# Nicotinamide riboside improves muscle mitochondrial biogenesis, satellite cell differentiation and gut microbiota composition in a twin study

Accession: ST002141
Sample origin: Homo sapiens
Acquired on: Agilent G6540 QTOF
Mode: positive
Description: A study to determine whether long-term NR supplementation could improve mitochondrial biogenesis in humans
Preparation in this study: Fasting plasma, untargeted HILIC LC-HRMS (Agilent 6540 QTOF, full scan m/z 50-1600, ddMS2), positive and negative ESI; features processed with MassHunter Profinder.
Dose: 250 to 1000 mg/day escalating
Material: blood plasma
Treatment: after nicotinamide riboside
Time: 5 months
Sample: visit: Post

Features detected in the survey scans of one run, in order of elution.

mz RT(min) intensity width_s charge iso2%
660.368 0.45 1.3e3 4 - -
363.311 0.46 2.2e3 3 - -
123.116 0.46 2.1e3 4 - -
564.318 0.46 2.0e3 2 - -
623.227 0.46 1.9e3 2 - -
301.216 0.46 1.7e3 5 - -
330.264 0.47 2.2e3 4 - -
607.460 0.47 2.0e3 4 - -
497.423 0.47 1.8e3 5 - -
600.321 0.47 1.8e3 4 - -
560.275 0.47 1.7e3 5 - -
230.175 0.47 1.7e3 4 - -
253.216 0.47 1.5e3 2 - -
268.226 0.47 1.4e3 5 - -
606.322 0.47 1.2e3 4 - -
192.139 0.48 2.2e3 14 - -
469.332 0.48 1.8e3 3 - -
293.212 0.48 1.7e3 4 - -
537.536 0.48 1.4e3 13 - -
59.060 0.48 1.1e3 5 - -
117.092 0.49 2.0e3 2 - -
644.495 0.49 1.6e3 7 - -
702.536 0.49 1.1e3 5 - -
485.330 0.50 2.3e3 3 - -
288.254 0.50 2.0e3 2 - -
152.108 0.50 1.7e3 4 - -
105.954 0.50 1.7e3 7 - -
123.099 0.50 1.4e3 10 - -
199.132 0.50 1.2e3 5 - -
591.317 0.51 1.9e3 2 - -
810.413 0.51 1.5e3 4 - -
563.214 0.51 1.3e3 3 - -
364.197 0.51 1.1e3 4 - -
638.333 0.52 1.7e3 4 - -
940.475 0.52 1.5e3 4 - -
710.360 0.52 1.4e3 4 - -
603.304 0.52 1.3e3 3 - -
206.190 0.52 1.2e3 3 - -
172.132 0.52 1.1e3 5 - -
696.346 0.52 9.4e2 3 - -
710.206 0.52 6.1e2 9 - -
884.446 0.53 2.3e3 5 1 -
840.424 0.53 1.8e3 4 - -
768.398 0.53 1.7e3 3 - -
666.336 0.53 1.7e3 5 1 -
494.261 0.53 1.6e3 4 - -
1070.538 0.53 1.4e3 3 1 -
153.129 0.53 1.4e3 3 - -
896.450 0.53 1.3e3 4 - -
838.410 0.53 1.2e3 2 - -
580.296 0.53 1.0e3 3 - -
615.245 0.53 9.7e2 7 - -
1142.559 0.53 9.7e2 5 - -
968.474 0.53 9.2e2 4 - -
468.440 0.54 2.3e3 2 - -
487.342 0.54 2.3e3 3 - -
559.276 0.54 2.0e3 2 - -
796.397 0.54 1.8e3 5 1 -
882.435 0.54 1.8e3 5 1 -
691.353 0.54 1.6e3 3 - -
1012.496 0.54 1.6e3 4 - -
148.112 0.54 1.5e3 6 - -
1200.598 0.54 1.2e3 5 1 -
826.410 0.54 8.8e2 3 - -
257.222 0.54 8.8e2 10 - -
1028.525 0.55 2.1e3 4 1 -
168.103 0.55 2.1e3 2 - -
364.307 0.55 2.0e3 4 - -
599.250 0.55 2.0e3 4 - -
530.281 0.55 1.8e3 5 - -
1014.509 0.55 1.5e3 5 - -
926.460 0.55 1.4e3 5 1 -
970.485 0.55 1.4e3 4 - -
678.332 0.55 1.3e3 8 - -
1026.514 0.55 1.2e3 4 - -
143.117 0.55 1.1e3 7 - -
854.434 0.55 9.2e2 6 - -
322.283 0.55 9.2e2 9 - -
408.333 0.56 1.5e3 2 - -
1144.574 0.56 1.4e3 5 - -
856.451 0.56 1.3e3 2 - -
1056.522 0.56 1.3e3 4 1 -
1100.549 0.56 1.1e3 3 1 -
642.333 0.56 1.1e3 3 - -
325.201 0.56 1.1e3 7 - -
239.082 0.56 1.0e3 5 - -
1330.661 0.56 9.3e2 2 - -
1156.568 0.56 8.6e2 4 - -
868.430 0.56 6.8e2 6 - -
59.060 0.56 6.3e2 6 - -
337.143 0.56 6.2e2 7 - -
212.143 0.57 2.1e3 11 - -
162.128 0.57 1.6e3 7 - -
319.130 0.57 1.6e3 3 - -
986.514 0.57 1.2e3 2 - -
243.288 0.57 1.0e3 20 - -
214.253 0.57 8.9e2 2 - -
216.159 0.57 8.1e2 5 - -
956.484 0.57 6.9e2 7 - -
797.906 0.57 6.2e2 4 2 -
784.398 0.57 6.0e2 4 - -
1288.649 0.58 1.3e3 3 1 -
129.102 0.58 9.6e2 9 - -
737.362 0.58 9.4e2 2 - -
681.239 0.58 8.4e2 2 - -
356.191 0.58 7.7e2 2 - -
928.471 0.58 7.6e2 6 - -
346.132 0.58 6.8e2 6 - -
984.494 0.58 6.5e2 6 - -
770.384 0.58 6.2e2 4 - -
532.295 0.59 2.3e3 2 - -
237.124 0.59 1.9e3 4 - -
1116.578 0.59 1.2e3 2 - -
529.208 0.59 1.0e3 4 - -
155.117 0.59 9.7e2 6 - -
199.129 0.59 9.6e2 6 - -
1230.608 0.59 7.0e2 4 - -
1114.558 0.59 6.5e2 2 - -
171.149 0.59 6.4e2 6 - -
585.476 0.59 6.2e2 6 - -
222.144 0.60 2.1e3 2 - -
902.458 0.60 1.3e3 4 - -
451.425 0.60 1.2e3 3 - -
249.135 0.60 8.4e2 4 - -
1419.716 0.60 6.3e2 2 - -
195.185 0.60 6.1e2 6 - -
969.481 0.60 5.5e2 3 - -
1058.530 0.60 5.5e2 7 - -
331.129 0.61 9.9e2 3 - -
158.118 0.61 8.7e2 7 - -
212.165 0.61 6.5e2 4 - -
237.233 0.61 6.4e2 7 - -
122.054 0.61 5.2e2 3 - -
199.181 0.61 4.6e2 4 - -
285.125 0.62 1.7e3 4 - -
140.107 0.62 1.6e3 2 - -
182.191 0.62 1.4e3 4 - -
391.284 0.62 9.8e2 7 - -
233.119 0.62 9.1e2 3 - -
242.221 0.62 7.0e2 7 - -
1128.552 0.62 6.3e2 4 - -
183.112 0.62 4.7e2 4 - -
700.570 0.63 2.3e3 2 - -
434.209 0.63 1.2e3 4 - -
243.134 0.63 9.8e2 11 - -
364.143 0.63 7.4e2 5 - -
366.374 0.63 7.0e2 4 - -
826.412 0.63 5.7e2 4 - -
649.249 0.64 1.3e3 2 - -
123.115 0.64 8.0e2 2 - -
141.103 0.64 5.6e2 2 - -
902.698 0.65 2.2e3 2 1 -
169.097 0.65 2.1e3 2 - -
192.106 0.65 2.0e3 2 - -
226.216 0.65 1.6e3 4 - -
178.159 0.65 1.2e3 2 - -
266.222 0.65 1.2e3 6 - -
285.298 0.65 1.2e3 11 - -
687.225 0.65 1.1e3 2 - -
440.376 0.65 7.8e2 4 - -
213.197 0.65 6.6e2 9 - -
679.511 0.65 5.6e2 6 - -
153.137 0.65 5.4e2 5 - -
262.253 0.65 5.2e2 4 - -
601.472 0.65 4.3e2 4 - -
172.170 0.66 1.1e3 4 - -
156.137 0.66 7.4e2 4 - -
182.076 0.68 1.6e3 5 - -
829.614 0.69 8.6e2 4 - -
166.063 0.70 1.4e3 4 - -
422.328 0.71 1.6e3 3 - -
690.542 0.71 1.5e3 2 - -
386.328 0.71 1.4e3 4 - -
1535.133 0.72 2.2e3 4 - -
384.311 0.72 1.5e3 2 - -
126.091 0.72 1.3e3 3 - -
688.521 0.72 6.8e2 12 - -
1482.089 0.73 2.0e3 3 1 90
826.594 0.73 1.6e3 4 1 -
583.255 0.73 1.5e3 2 - -
738.545 0.73 1.1e3 4 - -
133.085 0.73 7.9e2 10 - -
821.526 0.73 6.9e2 4 - -
825.584 0.73 6.5e2 2 - -
300.200 0.74 1.7e3 2 - -
1550.129 0.74 1.5e3 3 1 -
172.133 0.74 1.4e3 2 - -
425.359 0.74 1.0e3 3 - -
182.154 0.74 9.6e2 4 - -
197.128 0.74 7.6e2 6 - -
390.266 0.74 6.6e2 4 - -
829.554 0.74 5.0e2 7 - -
624.321 0.75 2.3e3 2 - -
797.530 0.75 2.0e3 8 - -
1522.104 0.75 1.8e3 2 1 -
1525.114 0.75 1.6e3 3 - -
312.160 0.75 9.2e2 6 - -
844.524 0.75 7.2e2 9 - -
569.298 0.75 5.5e2 12 - -
256.175 0.75 4.1e2 4 - -
139.124 0.76 1.6e3 14 - -
565.566 0.76 8.1e2 17 - -
1498.089 0.76 8.0e2 5 1 -
569.303 0.76 6.3e2 5 - -
359.294 0.76 6.1e2 4 - -
739.514 0.76 5.1e2 7 - -
856.583 0.76 4.7e2 4 - -
702.538 0.77 1.1e3 9 1 -
175.096 0.77 8.5e2 10 - -
363.310 0.77 8.3e2 12 - -
846.533 0.77 6.3e2 10 - -
381.340 0.77 5.3e2 7 - -
441.789 0.78 1.8e3 4 2 -
164.074 0.78 1.3e3 4 - -
115.095 0.78 1.2e3 9 - -
150.128 0.78 1.0e3 7 - -
139.050 0.78 9.5e2 4 - -
882.568 0.78 8.8e2 2 - -
319.129 0.78 7.6e2 8 - -
385.307 0.78 6.7e2 5 - -
665.244 0.78 5.3e2 10 - -
239.147 0.78 5.3e2 4 - -
585.476 0.78 5.0e2 10 - -
659.512 0.78 4.9e2 7 - -
798.541 0.79 1.9e3 4 - -
364.342 0.79 1.5e3 10 - -
650.440 0.79 1.4e3 3 - -
680.347 0.79 9.1e2 2 - -
213.100 0.79 8.0e2 4 - -
168.066 0.79 7.8e2 4 - -
372.272 0.79 7.3e2 7 - -
816.628 0.79 5.1e2 5 - -
244.191 0.80 2.0e3 18 - -
226.181 0.80 1.7e3 6 - -
532.439 0.80 1.5e3 17 1 -
333.301 0.80 7.8e2 7 - -
428.376 0.80 7.6e2 4 - -
391.342 0.80 6.7e2 7 - -
749.534 0.81 1.1e3 2 - -
116.070 0.81 9.9e2 6 - -
266.223 0.81 9.6e2 6 - -
203.064 0.81 8.1e2 27 - -
710.207 0.81 7.1e2 16 - -
364.248 0.81 6.5e2 5 - -
799.595 0.81 6.0e2 4 - -
714.512 0.81 5.6e2 4 - -
90.935 0.81 5.3e2 7 - -
649.251 0.81 5.0e2 3 - -
132.102 0.82 1.7e3 35 - -
515.412 0.82 1.6e3 15 - -
538.538 0.82 5.7e2 15 - -
672.526 0.82 5.7e2 12 - -
319.284 0.82 4.7e2 11 - -
257.175 0.83 2.0e3 3 - -
105.954 0.83 1.8e3 9 - -
146.060 0.83 1.7e3 4 - -
86.060 0.83 1.5e3 3 - -
716.346 0.83 9.0e2 4 - -
425.366 0.83 7.7e2 13 - -
470.385 0.83 6.0e2 4 - -
230.176 0.83 5.6e2 6 - -
157.134 0.83 4.9e2 9 - -
144.103 0.83 4.1e2 3 - -
682.364 0.84 2.3e3 4 1 -
490.353 0.84 1.7e3 4 - -
790.614 0.84 1.3e3 5 - -
584.263 0.84 9.3e2 14 - -
128.071 0.84 8.8e2 2 - -
186.185 0.84 5.9e2 4 - -
429.340 0.84 5.6e2 7 - -
249.134 0.85 1.5e3 2 - -
748.574 0.85 8.2e2 4 - -
171.150 0.85 5.7e2 7 - -
218.078 0.85 5.4e2 11 - -
347.314 0.85 4.6e2 23 - -
172.134 0.86 2.2e3 4 - -
923.012 0.86 1.7e3 18 - -
199.129 0.86 9.6e2 8 - -
466.356 0.86 8.1e2 3 - -
516.416 0.86 6.9e2 12 - -
422.346 0.86 6.5e2 13 - -
378.325 0.86 5.5e2 12 - -
138.091 0.87 2.0e3 3 - -
444.367 0.87 1.8e3 4 - -
1358.828 0.87 1.4e3 4 1 -
1382.825 0.87 7.0e2 3 - -
289.293 0.87 6.7e2 7 - -
224.128 0.87 6.2e2 8 - -
720.346 0.87 6.0e2 5 - -
200.165 0.87 5.5e2 18 - -
313.329 0.87 3.9e2 7 - -
143.118 0.88 9.7e2 9 - -
213.196 0.88 6.5e2 6 - -
428.382 0.88 6.3e2 10 - -
665.457 0.88 5.6e2 16 - -
287.233 0.88 5.2e2 5 - -
902.471 0.88 5.2e2 2 - -
346.221 0.89 1.7e3 2 - -
299.141 0.89 1.6e3 5 - -
428.337 0.89 1.2e3 21 - -
102.091 0.89 1.1e3 2 - -
351.327 0.89 7.3e2 12 - -
600.257 0.89 7.1e2 3 - -
239.081 0.89 5.3e2 12 - -
142.091 0.89 4.8e2 7 - -
157.170 0.89 4.3e2 9 - -
435.234 0.90 2.1e3 4 1 -
114.055 0.90 1.3e3 19 - -
336.217 0.90 1.2e3 5 - -
755.361 0.90 1.2e3 4 - -
229.198 0.90 9.3e2 16 - -
243.135 0.90 8.9e2 24 - -
285.186 0.90 8.8e2 2 - -
285.298 0.90 7.9e2 20 - -
340.351 0.90 6.4e2 16 - -
458.344 0.90 4.6e2 4 - -
279.158 0.90 4.2e2 4 - -
738.354 0.91 1.7e3 4 1 24
803.604 0.91 1.4e3 6 - -
336.320 0.91 1.3e3 18 1 -
371.326 0.91 1.2e3 5 - -
346.131 0.91 7.0e2 9 - -
356.242 0.91 5.9e2 4 - -
234.222 0.91 5.6e2 18 - -
804.605 0.92 1.3e3 4 - -
448.307 0.92 1.1e3 3 - -
337.143 0.92 1.1e3 11 - -
833.651 0.92 1.0e3 6 - -
181.134 0.92 9.2e2 9 - -
438.329 0.92 7.0e2 7 - -
831.634 0.92 6.1e2 4 - -
835.659 0.92 5.1e2 4 - -
136.051 0.92 5.0e2 6 - -
659.518 0.92 4.8e2 9 - -
358.091 0.92 4.8e2 5 - -
771.634 0.93 1.7e3 6 - -
129.102 0.93 1.3e3 7 - -
707.597 0.93 1.1e3 6 - -
229.143 0.93 9.9e2 3 - -
145.097 0.93 7.5e2 3 - -
391.285 0.93 7.1e2 31 - -
321.218 0.93 6.9e2 4 - -
210.160 0.93 6.7e2 14 - -
216.198 0.93 6.0e2 4 - -
825.676 0.93 5.3e2 4 - -
182.985 0.93 4.0e2 9 - -
466.248 0.94 1.9e3 4 - -
192.138 0.94 1.7e3 11 - -
351.329 0.94 7.1e2 5 - -
496.171 0.94 6.6e2 4 - -
195.185 0.94 6.0e2 34 - -
137.071 0.94 6.0e2 7 - -
372.273 0.94 6.0e2 13 - -
133.076 0.94 4.8e2 3 - -
126.110 0.94 4.6e2 7 - -
498.404 0.94 4.4e2 8 - -
394.314 0.94 3.9e2 6 - -
779.605 0.95 1.5e3 6 - -
490.229 0.95 1.5e3 4 - -
312.325 0.95 1.2e3 21 - -
266.222 0.95 6.6e2 8 - -
385.351 0.95 6.2e2 15 - -
193.144 0.95 5.5e2 13 - -
849.627 0.95 4.7e2 4 - -
484.403 0.95 4.3e2 13 - -
451.164 0.96 1.0e3 5 - -
312.156 0.96 9.6e2 12 - -
795.616 0.96 8.3e2 6 - -
364.142 0.96 5.7e2 12 - -
256.261 0.96 4.8e2 2 - -
753.590 0.97 1.5e3 5 1 -
537.535 0.97 1.1e3 18 - -
745.614 0.97 1.1e3 5 - -
746.600 0.97 8.6e2 4 - -
769.587 0.97 6.6e2 3 - -
257.221 0.97 6.6e2 4 - -
528.433 0.97 4.6e2 13 - -
680.511 0.97 4.6e2 10 - -
354.337 0.97 4.4e2 6 - -
330.228 0.99 2.3e3 3 - -
384.348 0.99 1.9e3 17 - -
614.483 0.99 1.8e3 53 - -
678.563 0.99 1.1e3 5 - -
145.985 0.99 1.0e3 15 - -
243.207 0.99 7.8e2 9 - -
366.373 0.99 4.9e2 7 - -
214.180 0.99 4.4e2 10 - -
325.205 0.99 4.3e2 7 - -
380.337 1.00 2.3e3 20 - -
751.573 1.00 1.6e3 4 1 -
116.070 1.00 1.5e3 4 - -
241.094 1.00 1.4e3 2 - -
282.279 1.00 7.7e2 17 - -
122.054 1.00 7.7e2 13 - -
322.284 1.00 7.6e2 23 - -
741.588 1.00 6.4e2 4 - -
364.307 1.00 4.7e2 7 - -
358.094 1.00 4.2e2 4 - -
774.600 1.00 4.0e2 7 - -
743.603 1.01 2.2e3 5 - -
